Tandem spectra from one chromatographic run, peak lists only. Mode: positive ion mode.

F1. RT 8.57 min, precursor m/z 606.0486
606.0474/100
117.0870/24
327.2181/22
604.3662/20
331.2063/19
603.3600/17
505.3091/15
157.1234/15
389.2377/14
339.2067/12
553.3082/12
495.2795/12
103.0354/12
195.0920/12

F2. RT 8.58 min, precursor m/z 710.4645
654.0781/100
433.2226/71
684.7574/60
175.1293/45
186.1222/44
654.7670/42
117.0874/42
327.2266/41
161.0742/40
561.3462/40
685.1135/39
593.3782/39
666.4072/37
375.1944/35

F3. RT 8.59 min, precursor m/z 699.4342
699.4345/100
670.4297/8
670.9371/8
640.4052/3
117.0854/3
331.1651/3
177.1070/3
697.3917/3
301.1355/3
621.4102/2
389.2344/2
593.3776/2
639.7228/2
108.0872/2

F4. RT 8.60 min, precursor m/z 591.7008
591.6971/100
447.2834/30
527.8009/16
389.2357/15
89.0587/13
313.2011/13
407.1722/13
104.0414/13
144.0759/12
590.0356/12
133.0848/12
553.3034/11
371.2456/11
505.3245/11

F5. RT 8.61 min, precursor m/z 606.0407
606.0393/100
495.2640/21
366.1974/20
447.2880/15
327.2135/13
551.6874/13
563.3575/13
186.1224/12
133.0807/12
491.2884/12
603.6920/12
497.3632/12
574.3702/12
230.1286/11

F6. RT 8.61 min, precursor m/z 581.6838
581.6840/100
447.2809/59
301.1339/58
327.2220/36
505.3164/33
579.3323/32
177.1074/31
313.1973/30
389.2379/28
240.9032/26
504.2899/26
195.1215/25
470.9848/23
567.3153/23

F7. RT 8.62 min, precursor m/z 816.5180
816.5186/100
175.0930/4
739.4273/4
333.1473/4
561.3572/3
233.1745/3
117.0890/3
787.5026/3
798.4731/3
549.3503/3
389.2546/3
780.5043/3
99.0795/3
117.0529/2

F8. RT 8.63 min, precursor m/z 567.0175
567.0155/100
158.9603/30
447.2916/29
117.0870/25
226.9513/23
313.1932/19
319.1454/17
327.2263/16
109.0994/15
350.1730/15
410.2429/14
331.2213/13
338.6848/13
400.2504/13

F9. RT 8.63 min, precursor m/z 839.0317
839.0344/100
117.0887/9
837.1855/9
810.0261/9
447.2869/9
835.5050/8
725.4189/7
157.1065/7
175.1298/7
621.3893/7
805.4933/7
87.0436/7
115.0778/6
389.2511/6

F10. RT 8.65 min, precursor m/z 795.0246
795.0217/100
175.1332/5
765.5253/4
103.0393/4
117.0920/4
766.0273/4
447.2919/4
115.0764/4
157.1233/3
753.4596/3
81.0842/3
109.0788/2
725.4728/2
389.2503/2

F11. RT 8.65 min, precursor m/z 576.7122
576.7093/100
327.2260/13
87.0431/11
117.0940/11
89.0563/8
360.2097/8
393.2230/7
245.9398/7
79.0634/6
163.1035/6
87.0677/6
206.1348/6
233.1749/6
567.3494/6

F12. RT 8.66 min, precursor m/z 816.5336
816.5356/100
117.0902/8
389.2548/7
175.1329/6
99.0779/4
783.9883/4
783.4946/4
157.1048/4
447.2842/4
230.1492/3
333.1589/3
543.2423/3
103.0371/3
215.1418/3

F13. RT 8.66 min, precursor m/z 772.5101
772.5092/100
157.1243/3
115.0751/3
117.0909/2
563.3845/2
770.0297/2
87.0437/2
373.2425/2
717.4626/2
205.1142/2
175.1307/2
477.2683/2
709.4359/2
743.4997/2

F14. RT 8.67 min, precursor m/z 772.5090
772.5099/100
175.1325/3
419.2369/3
117.0897/2
103.0370/2
233.1732/2
331.2120/2
186.1241/2
226.9525/2
477.2703/2
535.3032/2
767.4660/2
273.2062/2
743.5084/2

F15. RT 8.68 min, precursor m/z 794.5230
794.5216/100
579.3564/4
371.2449/3
766.0214/3
791.8478/3
347.1761/3
765.5407/2
767.0233/2
313.1958/2
545.3464/2
493.2941/2
307.1819/2
519.3348/2
521.2982/2

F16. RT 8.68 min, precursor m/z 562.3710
562.3693/100
389.2542/23
117.0911/18
213.1116/18
426.2534/17
116.0360/16
377.1724/16
313.2057/15
537.3311/14
144.0710/13
222.9079/13
479.2776/13
380.2557/13
409.2338/13

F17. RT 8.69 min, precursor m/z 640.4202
640.4190/100
581.0561/13
580.7211/12
301.1448/10
177.1165/9
418.2672/9
585.7405/8
163.0006/8
581.7337/7
389.2486/7
405.2524/7
598.2292/7
173.1021/7
211.0330/7

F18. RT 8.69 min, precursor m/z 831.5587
831.5591/100
235.1647/8
447.2993/5
117.0916/5
389.2528/4
795.0116/4
180.0962/4
554.8931/4
171.0718/4
205.0860/4
486.7065/4
828.9872/4
175.1021/4
548.3564/4

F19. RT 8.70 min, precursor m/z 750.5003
750.4974/100
748.1553/7
747.4902/7
747.8235/6
721.4948/5
117.0926/4
748.4884/4
721.9941/3
375.1981/3
115.0789/2
99.0802/2
748.8310/2
317.1617/2
215.1397/2

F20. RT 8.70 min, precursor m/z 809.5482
809.5486/100
773.0072/5
175.1314/4
117.0936/4
177.1204/3
806.0182/3
261.1361/3
808.0201/3
493.2899/3
806.5420/3
667.4191/3
807.4836/3
799.0430/3
805.5105/2

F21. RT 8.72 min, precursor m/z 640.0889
640.0864/100
638.4197/14
133.0861/13
637.3885/12
117.0922/11
585.3970/9
447.3043/8
505.3373/8
389.2339/8
79.0662/7
636.9160/7
637.7324/6
101.0960/6
513.3055/6

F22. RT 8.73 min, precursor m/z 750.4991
750.4985/100
748.5002/4
721.5016/4
748.1537/3
721.9984/3
117.0921/3
747.4886/2
747.8298/2
433.2468/2
722.4973/2
389.2577/2
688.4833/1
318.1634/1
722.4373/1

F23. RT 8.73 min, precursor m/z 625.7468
625.7462/100
623.0414/54
622.0355/26
623.3834/26
622.7237/16
383.2170/15
389.2461/13
117.0923/12
505.3426/12
175.1344/11
429.2895/10
308.9126/10
375.2367/10
604.0648/9

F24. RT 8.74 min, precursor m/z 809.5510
809.5500/100
117.0951/6
390.2225/6
493.3137/5
630.0781/5
99.0855/5
800.7144/5
807.5760/4
429.3390/4
780.0361/4
621.4246/4
389.2580/4
424.7830/4
195.0659/4

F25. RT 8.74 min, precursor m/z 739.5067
103.0406/100
117.0936/69
736.4897/64
375.2061/62
718.1396/58
89.0587/56
723.4854/56
175.1344/51
718.4728/51
737.0195/47
313.2057/46
670.4727/44
491.2817/43
549.3160/43

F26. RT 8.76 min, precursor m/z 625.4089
625.4072/100
622.0305/55
623.0351/17
623.3856/11
313.1999/8
541.0096/6
438.2792/6
477.9835/6
481.2725/6
553.3327/6
622.7179/6
117.0904/6
346.6879/6
389.2455/5

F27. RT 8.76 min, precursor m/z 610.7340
610.7302/100
429.2824/15
447.7649/13
117.0918/13
437.2398/12
608.3788/12
608.7208/10
447.2868/9
233.1788/9
215.1649/8
595.3723/8
333.1930/8
329.1969/8
371.2373/8

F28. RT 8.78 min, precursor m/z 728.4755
728.4760/100
699.4699/6
700.4718/4
704.4598/3
699.9795/3
389.2259/2
389.2634/2
447.2549/2
621.4243/2
673.4451/2
692.4850/2
709.4750/2
331.2110/2
117.0553/2

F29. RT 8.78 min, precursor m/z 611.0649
611.0611/100
447.2877/11
440.2564/9
608.3748/8
389.2434/7
438.2885/7
609.0381/6
418.2308/6
437.2345/6
305.1612/6
175.1335/5
506.3310/5
527.3519/5
609.3805/5

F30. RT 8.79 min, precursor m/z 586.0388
586.0394/100
347.2036/28
566.7085/24
117.0916/21
299.1402/21
327.1833/19
389.2513/18
349.1851/17
388.2459/16
421.2482/16
363.1894/16
447.2727/15
273.1739/15
584.3346/15

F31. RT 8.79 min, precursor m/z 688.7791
688.7765/100
629.4033/10
89.0590/10
595.3577/8
629.7518/7
144.0780/7
177.1089/6
686.4465/5
507.3047/5
593.3838/5
687.0663/5
418.7723/5
640.4075/5
247.0986/5

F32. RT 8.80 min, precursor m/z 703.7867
703.7869/100
670.9429/11
294.9391/10
700.4739/10
648.7635/10
644.7668/9
115.0726/9
644.4213/9
166.0856/8
644.0908/7
233.1879/7
389.2493/7
654.0805/7
89.0555/6

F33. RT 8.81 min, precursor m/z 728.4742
728.4733/100
699.4750/7
699.9685/4
448.2826/3
703.7941/3
477.3015/3
447.2512/2
175.1327/2
389.2071/2
503.3117/2
331.2073/2
505.3294/2
692.4197/2
549.3660/2

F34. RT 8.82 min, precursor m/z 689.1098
689.1075/100
629.7455/19
634.4304/14
629.4093/12
634.7681/11
686.4140/10
630.4103/9
447.2922/9
117.0910/8
630.0761/8
679.4505/8
361.2094/8
363.2507/8
634.0881/8

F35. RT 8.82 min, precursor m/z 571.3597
571.3592/100
177.1098/20
497.2999/18
117.0895/15
389.2480/15
157.1192/14
313.1959/13
569.5248/12
301.1325/12
569.3925/12
371.2424/11
425.2574/11
553.8742/11
381.2332/10

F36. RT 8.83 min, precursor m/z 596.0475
596.0472/100
505.3250/9
175.1317/9
438.2833/8
115.0730/8
568.3355/7
393.2091/7
184.8840/7
593.6881/7
550.4423/6
563.8641/6
313.2013/6
390.2288/6
455.2592/6

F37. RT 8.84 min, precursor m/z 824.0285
824.0294/100
794.5388/6
117.0913/4
108.0845/4
405.2062/4
391.2309/3
87.0453/3
447.2881/3
116.0809/3
129.0729/3
389.2442/3
137.1034/2
79.0601/2
120.0757/2

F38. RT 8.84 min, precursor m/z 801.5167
801.5153/100
108.0854/4
99.0766/4
505.3276/4
103.0364/4
772.5079/3
117.0911/3
115.0732/3
389.2459/2
157.1203/2
419.2202/2
175.1299/2
680.4440/2
317.1505/2

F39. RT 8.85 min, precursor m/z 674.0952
674.0946/100
670.9476/25
671.4515/15
671.9567/9
670.4498/7
615.0698/7
133.0832/6
615.4170/6
641.4286/6
614.7424/6
433.2569/5
624.3888/5
549.3655/5
614.7800/5

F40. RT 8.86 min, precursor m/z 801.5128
801.5121/100
117.0865/3
108.0862/3
477.2601/3
752.7866/2
359.1762/2
175.1258/2
773.0181/2
233.1689/2
536.2966/2
679.4663/2
797.5208/2
361.1806/2
593.3413/2

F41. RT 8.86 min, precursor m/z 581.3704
581.3680/100
447.2791/15
579.3318/10
99.0768/10
329.2318/9
313.1938/8
523.3021/8
490.7999/8
579.2821/8
445.2617/8
235.1501/7
389.1757/7
556.8672/7
577.3555/7

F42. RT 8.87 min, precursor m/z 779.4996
779.4976/100
563.3683/2
186.1197/2
722.8090/2
175.1306/2
750.4978/2
491.2771/2
607.3544/2
117.0882/2
233.1736/2
751.4985/2
235.1615/2
179.0873/2
750.9894/1

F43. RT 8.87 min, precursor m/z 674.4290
674.4257/100
671.4394/19
641.4164/10
670.9425/10
117.0870/10
614.7374/10
615.0511/10
175.1296/10
672.4435/8
115.0781/8
649.3929/8
672.9249/8
619.7343/7
361.2114/7

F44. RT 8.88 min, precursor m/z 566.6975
566.6977/100
432.2690/16
563.3779/14
396.7418/13
363.1870/12
554.6974/12
234.1716/11
447.2954/10
158.9618/10
422.2471/10
498.2986/10
175.1352/9
305.1456/9
319.1690/9

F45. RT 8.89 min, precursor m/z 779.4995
779.4988/100
750.4940/4
115.0754/3
117.0908/2
776.1484/2
751.4945/2
738.1332/2
317.1404/2
389.2504/2
447.2866/2
722.1384/2
148.0749/2
175.1325/1
751.0005/1

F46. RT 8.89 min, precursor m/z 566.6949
566.6978/100
564.6976/17
564.3386/17
133.0792/16
312.3163/15
157.1207/14
389.2428/14
548.3500/13
158.9609/13
313.2045/13
128.0444/12
323.8665/12
407.8896/11
537.3137/11

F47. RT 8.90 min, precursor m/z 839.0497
839.0474/100
837.5247/17
447.2838/5
115.0737/4
108.0849/4
505.3148/4
609.3716/4
810.0165/3
133.0837/3
195.1491/3
419.0784/3
467.8255/3
837.4340/3
777.5004/3

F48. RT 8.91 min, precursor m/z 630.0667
630.0680/100
331.0957/42
627.7136/13
627.3725/10
432.2526/9
343.1002/9
628.0402/9
332.0976/8
605.3678/8
360.1856/8
411.2523/8
115.0713/7
447.2875/7
147.0628/7

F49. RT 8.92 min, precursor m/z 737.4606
737.4619/100
735.4694/29
699.9566/12
678.4392/9
699.4651/8
683.4252/8
461.2685/8
678.7621/7
579.3555/7
681.4125/7
693.7614/6
89.0607/6
115.0749/6
481.2401/6

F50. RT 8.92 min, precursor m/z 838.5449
838.5422/100
117.0902/7
496.3156/6
233.1660/5
435.2523/5
738.6340/5
554.3867/4
800.7855/4
586.8165/4
227.1285/4
670.4711/4
151.0870/4
835.0222/4
342.7195/4

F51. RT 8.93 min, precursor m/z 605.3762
605.3738/100
309.1171/24
603.3848/17
586.0304/15
361.2108/14
371.2297/14
587.0573/13
595.3298/13
519.3120/13
133.0808/11
87.0432/11
272.1321/11
319.1713/10
420.2710/10

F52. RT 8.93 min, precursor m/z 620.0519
620.0504/100
539.9971/44
477.9782/15
415.9697/13
455.9789/13
413.9648/11
396.2256/11
424.2538/10
133.0807/10
447.2880/9
177.1045/9
366.2182/8
393.1999/7
601.0498/7

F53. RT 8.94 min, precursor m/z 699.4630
699.4636/100
389.2388/3
447.2823/2
505.3257/2
674.4276/2
697.7424/1
175.1291/1
144.0736/1
411.2368/1
331.2023/1
403.2218/1
117.0859/1
519.3173/1
108.0798/1

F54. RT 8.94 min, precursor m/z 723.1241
723.1213/100
721.4762/41
133.0831/7
720.7554/6
720.9628/6
663.7667/6
144.0734/5
720.4625/5
99.0783/4
611.3582/4
484.2785/4
652.3741/4
720.0977/3
526.8327/3

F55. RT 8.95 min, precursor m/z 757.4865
757.4863/100
737.4565/5
728.4857/5
755.4453/4
728.9894/4
697.4519/4
447.2781/3
115.0707/3
331.2088/3
729.4996/3
389.2313/3
395.2340/3
690.9462/3
738.4514/2

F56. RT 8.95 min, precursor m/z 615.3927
615.3908/100
117.0906/21
329.2382/18
505.3337/17
447.2827/14
591.0435/12
590.6956/11
466.7942/10
463.2841/10
424.2628/10
613.3746/9
331.2013/9
405.2310/9
287.1514/9

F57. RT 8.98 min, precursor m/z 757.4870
757.4858/100
697.4420/6
103.0376/4
697.7747/3
728.9812/3
233.1685/3
535.3306/3
728.4839/3
175.1256/3
313.1861/3
729.4905/3
331.1660/3
117.0900/3
389.2437/3

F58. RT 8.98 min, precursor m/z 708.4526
708.4496/100
706.9469/15
706.4521/15
648.7609/9
133.0833/9
363.1889/8
670.9445/8
653.7474/7
649.0898/7
454.2703/7
115.0764/7
221.1393/6
117.0888/6
653.4279/6

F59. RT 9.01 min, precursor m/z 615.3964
615.3945/100
329.2372/45
330.2383/19
144.0751/16
389.2430/11
133.0823/10
103.0371/10
117.0888/8
505.3120/8
448.2868/7
371.2367/7
177.1059/7
197.1165/7
115.0775/7

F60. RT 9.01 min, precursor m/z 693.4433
693.4410/100
115.0728/8
99.0800/7
144.0741/7
669.4136/6
446.2737/6
505.3278/6
634.0781/6
493.3101/6
440.2670/6
319.1676/6
117.0895/6
548.3272/6
691.4248/6

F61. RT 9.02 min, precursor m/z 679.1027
679.1010/100
389.2206/7
675.9283/6
619.7432/5
349.1802/5
393.2005/5
676.4159/5
157.1201/5
491.7887/5
677.4372/5
677.0729/4
396.2311/4
261.1291/4
620.0659/4

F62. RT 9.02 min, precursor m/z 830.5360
830.5345/100
786.4915/5
108.0845/5
447.2887/3
186.1214/3
772.1761/3
825.5051/3
137.1059/3
786.8231/3
215.1439/2
801.5301/2
679.4591/2
361.1850/2
389.2534/2

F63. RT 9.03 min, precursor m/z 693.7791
693.7778/100
692.0673/9
97.0653/7
447.2841/7
691.4293/6
579.3756/6
691.4880/5
407.2160/5
691.7386/5
635.0861/5
382.2222/5
397.2307/5
389.2397/5
690.7837/4

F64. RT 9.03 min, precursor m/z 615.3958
615.3937/100
329.2424/18
447.2896/17
476.2934/14
433.2319/14
330.2429/13
561.3467/11
255.1511/11
505.3313/11
175.1287/10
177.1090/10
373.2390/9
89.0604/9
426.2576/9

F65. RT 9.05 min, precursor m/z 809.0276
809.0269/100
175.1297/5
117.0894/4
723.4421/4
780.0249/4
433.2503/3
157.0997/3
115.0744/3
779.5281/2
87.0423/2
550.3370/2
607.3536/2
389.2470/2
786.4922/2

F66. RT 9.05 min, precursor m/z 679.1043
679.1028/100
677.4396/8
620.0726/5
677.1677/4
89.0562/4
117.0889/4
619.4022/4
133.0856/4
676.1612/4
343.2163/3
331.2021/3
403.2309/3
447.2845/3
676.4185/3

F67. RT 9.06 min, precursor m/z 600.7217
600.7218/100
117.0893/13
419.2199/12
396.7248/11
512.3201/11
389.2498/10
108.0878/9
349.1736/9
425.2508/9
597.5630/9
313.1943/9
537.3259/8
177.1113/8
276.1372/8

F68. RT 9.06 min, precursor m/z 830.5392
830.5371/100
771.1622/7
177.1139/7
117.0885/6
786.8295/6
563.3809/5
371.2442/5
767.4620/5
351.2128/5
157.1193/4
389.2394/4
554.3690/4
447.2900/4
331.2015/4

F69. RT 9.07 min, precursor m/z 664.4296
664.4305/100
609.7432/6
661.4077/5
144.0748/4
374.7348/4
461.2957/4
418.7406/4
133.0836/3
175.1304/3
381.2234/3
585.3567/3
395.7378/3
662.0683/3
611.3514/3

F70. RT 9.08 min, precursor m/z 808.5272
808.5248/100
117.0885/4
375.1983/3
782.4752/3
175.1245/2
561.3513/2
447.2881/2
389.2104/2
806.5318/2
115.0811/2
505.3152/2
727.4506/2
562.3519/2
254.1468/2

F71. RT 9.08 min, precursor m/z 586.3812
586.3796/100
299.1347/24
301.1528/19
389.2564/13
584.6119/11
447.2880/9
117.0859/9
305.1492/9
563.3727/8
320.1682/7
429.2728/7
496.3069/7
103.0389/7
302.1566/7

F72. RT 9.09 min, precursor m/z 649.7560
649.7531/100
647.0668/9
133.0845/8
87.0422/7
393.2069/6
115.0720/6
261.1250/6
437.2314/5
177.1159/5
521.3219/5
407.1768/5
567.3253/4
173.1163/4
410.7570/4

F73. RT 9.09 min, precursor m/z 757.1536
757.1533/100
144.0750/10
698.1290/7
233.1755/6
702.4559/6
188.1024/5
157.1234/5
133.0847/5
439.2560/5
418.2474/5
505.3018/5
649.4082/5
702.1171/5
437.2273/4

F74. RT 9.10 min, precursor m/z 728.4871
728.4877/100
505.3298/2
389.2425/2
117.0903/2
99.0776/2
447.2881/1
313.1978/1
506.3380/1
725.4549/1
371.2362/1
563.3723/1
157.1203/1
390.2500/1
668.1056/1

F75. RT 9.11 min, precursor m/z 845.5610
845.5589/100
841.9135/7
842.2361/4
842.5683/3
133.0834/3
391.2253/2
565.3483/2
186.1181/2
739.4732/2
233.1744/2
117.0899/2
623.3920/2
461.2263/2
621.4127/2

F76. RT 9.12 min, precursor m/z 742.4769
742.4773/100
682.7831/9
740.4645/7
233.1691/7
117.0896/6
549.3529/6
177.1118/5
433.2648/5
103.0744/5
740.1225/5
491.3134/5
740.7755/5
694.4547/4
197.1132/4

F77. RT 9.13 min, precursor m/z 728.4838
728.4838/100
447.2870/2
175.1320/2
621.4099/2
563.3694/2
313.1936/2
177.1109/2
505.3255/2
389.2483/1
725.4450/1
331.2056/1
726.7731/1
668.7729/1
448.2771/1

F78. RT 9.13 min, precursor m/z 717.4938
505.3261/100
447.2836/92
389.2453/86
175.1284/71
117.0886/71
563.3662/67
621.4056/51
679.4430/45
331.2051/36
619.3973/34
313.1920/34
680.4566/32
714.1164/29
371.2330/29

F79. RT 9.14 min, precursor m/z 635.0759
635.0727/100
117.0880/9
632.3828/8
233.1685/5
632.0425/5
632.6403/5
633.0275/5
534.3160/4
361.2137/4
115.0731/4
389.2347/4
551.3300/4
509.2870/4
133.0846/4

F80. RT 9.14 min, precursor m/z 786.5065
786.5065/100
117.0894/6
727.4766/5
757.5165/5
742.4669/4
390.2364/4
742.1282/4
758.0066/4
505.2846/3
147.0971/3
186.1183/3
758.5071/3
742.8080/3
563.3161/2

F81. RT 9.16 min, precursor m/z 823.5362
823.5359/100
820.5146/10
820.8466/8
821.1733/7
820.1825/7
821.5174/6
447.2762/3
175.1284/3
233.1699/3
157.0973/3
821.8508/3
564.3754/2
158.9566/2
820.9539/2

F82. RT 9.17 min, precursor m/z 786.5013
786.4981/100
477.2891/6
727.7857/4
175.1293/4
313.1834/3
742.4665/3
743.1342/3
505.3267/3
731.8063/3
177.1015/3
157.1184/3
447.2824/3
758.0146/3
621.3998/3

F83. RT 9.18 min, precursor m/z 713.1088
713.1081/100
711.4171/4
117.0869/3
653.4225/3
133.0805/3
654.4042/3
507.2930/3
710.4257/3
177.1083/2
454.2568/2
437.2279/2
157.1156/2
710.7582/2
349.1663/2

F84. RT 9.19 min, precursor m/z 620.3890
620.3873/100
539.9841/9
477.9724/5
505.3163/5
396.2274/5
393.9608/5
447.2769/4
581.3314/4
387.2292/4
331.1980/4
117.0860/4
433.2628/4
523.2905/3
455.9693/3

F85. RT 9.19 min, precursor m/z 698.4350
698.4337/100
393.2001/4
405.2298/4
468.2707/3
115.0726/3
144.0749/3
433.2211/3
349.1714/3
463.2754/3
493.2680/3
133.0812/3
391.2172/2
491.2818/2
563.3397/2

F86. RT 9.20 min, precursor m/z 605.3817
605.3771/100
117.0862/11
410.2333/11
603.3998/11
331.2019/9
371.2357/8
144.0674/8
421.2329/8
184.8809/8
602.6895/7
175.1237/7
389.2314/7
551.3166/7
361.1886/7

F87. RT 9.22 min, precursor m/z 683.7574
683.7540/100
233.1673/4
563.3569/4
359.2022/3
393.1887/3
144.0746/3
483.2872/3
328.1974/3
374.2085/3
512.2977/3
194.1134/2
619.3705/2
681.3984/2
388.2148/2

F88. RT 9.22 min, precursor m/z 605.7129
605.7101/100
447.2731/7
184.8780/6
389.2352/6
432.2481/6
448.2763/6
117.0895/6
175.1273/6
97.0607/5
305.1465/5
391.2111/5
89.0537/5
351.2087/5
537.3051/5

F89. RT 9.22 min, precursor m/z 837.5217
837.5211/100
791.1444/6
175.1252/4
389.2338/4
505.3111/4
790.8144/3
835.1780/3
206.1228/3
103.0353/3
554.8414/3
808.5158/3
438.7766/3
291.2064/2
525.8335/2

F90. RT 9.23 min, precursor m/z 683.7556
683.7543/100
117.0839/4
175.1273/3
681.3997/3
680.7364/3
629.0622/3
333.1662/3
108.0790/2
147.0598/2
233.1671/2
667.3848/2
659.3976/2
680.1377/2
475.2802/2

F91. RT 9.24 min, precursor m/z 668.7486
668.7446/100
175.1259/6
117.0866/6
177.1048/6
666.3887/5
666.7206/5
667.0659/4
184.8788/4
347.1917/4
377.2027/4
639.3582/4
477.2790/4
595.3386/4
403.2410/3

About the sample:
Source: Mus musculus
Mass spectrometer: maXis
Sample: time: d0 pre treatment; method: C18 reverse phase, positive ESI LC-MS/MS; material: feces; treatment: GOS in drinking water; treatment stage: Pre-treatment
Keywords: Metabolomics
Repository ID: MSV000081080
